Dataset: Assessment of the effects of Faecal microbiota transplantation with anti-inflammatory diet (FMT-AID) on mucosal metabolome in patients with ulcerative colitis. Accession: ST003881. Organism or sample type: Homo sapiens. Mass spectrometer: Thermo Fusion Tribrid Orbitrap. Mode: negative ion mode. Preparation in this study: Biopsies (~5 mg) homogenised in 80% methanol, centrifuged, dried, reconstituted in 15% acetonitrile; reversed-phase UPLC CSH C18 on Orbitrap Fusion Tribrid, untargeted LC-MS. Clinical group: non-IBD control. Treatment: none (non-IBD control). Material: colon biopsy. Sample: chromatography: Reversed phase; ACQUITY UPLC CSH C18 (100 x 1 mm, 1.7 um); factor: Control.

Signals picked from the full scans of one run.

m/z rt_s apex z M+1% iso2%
215.165 571 2.5e4 - - -
252.088 571 2.0e4 - - -
270.076 571 1.1e4 - - -
531.290 571 9.5e3 - - -
311.186 573 7.4e4 - - -
315.182 573 3.7e4 - - -
702.486 573 3.3e4 - - -
504.202 573 3.0e4 - - -
132.948 573 1.2e4 - - -
377.158 575 7.6e4 - - -
227.129 575 7.2e4 - - -
355.176 575 5.1e4 - - -
209.155 575 4.4e4 - - -
255.080 575 4.4e4 - - -
220.147 575 3.6e4 - - -
172.958 575 2.9e4 - - -
218.964 575 2.8e4 - - -
211.134 575 2.2e4 - - -
199.134 575 1.3e4 - - -
100.935 575 9.5e3 - - -
210.077 576 5.9e4 - - -
329.153 576 5.8e4 - - -
377.233 576 5.4e4 - - -
816.540 576 3.2e4 - - -
337.166 576 2.9e4 - - -
538.352 576 2.2e4 - - -
481.300 576 2.0e4 - - -
447.166 576 2.0e4 - - -
299.186 576 1.5e4 - - -
568.396 576 1.5e4 - - -
618.378 576 1.5e4 - - -
568.403 576 1.1e4 - - -
622.409 576 1.0e4 - - -
91.006 576 1.0e4 - - -
558.333 578 1.0e5 1 28 33
233.118 578 8.1e4 - - -
173.539 578 7.4e4 - - -
169.123 578 5.4e4 - - -
339.182 578 5.4e4 - - -
704.337 578 4.5e4 - - -
508.341 578 3.8e4 - - -
594.378 578 3.7e4 1 25 -
654.308 578 3.2e4 1 41 -
325.202 578 3.0e4 - - -
640.293 578 2.8e4 - - -
438.299 578 2.8e4 - - -
338.234 578 2.7e4 - - -
585.352 578 2.7e4 - - -
698.320 578 2.5e4 - - -
279.160 578 2.2e4 - - -
612.388 578 1.7e4 - - -
477.282 578 1.4e4 - - -
566.347 578 1.3e4 - - -
397.206 578 1.2e4 - - -
142.090 578 1.1e4 - - -
307.192 580 4.8e4 - - -
215.129 580 4.6e4 - - -
307.155 580 2.2e4 - - -
475.164 580 1.5e4 - - -
130.947 580 9.3e3 - - -
506.325 582 6.0e4 1 27 -
343.140 582 5.7e4 - - -
255.121 582 4.5e4 - - -
397.260 582 3.8e4 1 24 -
255.160 582 2.9e4 - - -
411.275 582 2.9e4 - - -
331.249 582 2.3e4 - - -
850.597 582 2.0e4 - - -
457.191 582 1.9e4 - - -
287.186 582 1.9e4 - - -
297.171 582 1.8e4 - - -
466.294 582 1.1e4 - - -
214.049 582 9.2e3 - - -
227.165 583 1.0e5 - - -
741.438 583 7.1e4 1 61 -
283.243 583 5.6e4 1 24 -
413.218 583 5.2e4 - - -
425.302 583 4.9e4 1 28 -
518.287 583 3.4e4 - - -
381.265 583 3.4e4 - - -
491.229 583 3.0e4 - - -
427.158 583 2.6e4 - - -
399.202 583 2.5e4 - - -
295.156 583 2.4e4 - - -
464.305 583 2.3e4 - - -
357.265 583 2.3e4 - - -
326.234 583 1.7e4 - - -
509.344 583 1.0e4 - - -
717.438 585 9.0e4 1 42 -
535.360 585 1.4e4 - - -
173.118 585 1.3e4 - - -
527.297 585 1.2e4 - - -
503.238 587 1.0e5 - - -
498.246 587 8.2e4 - - -
213.150 587 4.8e4 - - -
387.195 587 1.6e4 - - -
449.164 587 1.2e4 - - -
535.266 589 9.5e4 - - -
249.150 589 8.6e4 - - -
432.161 589 1.3e4 - - -
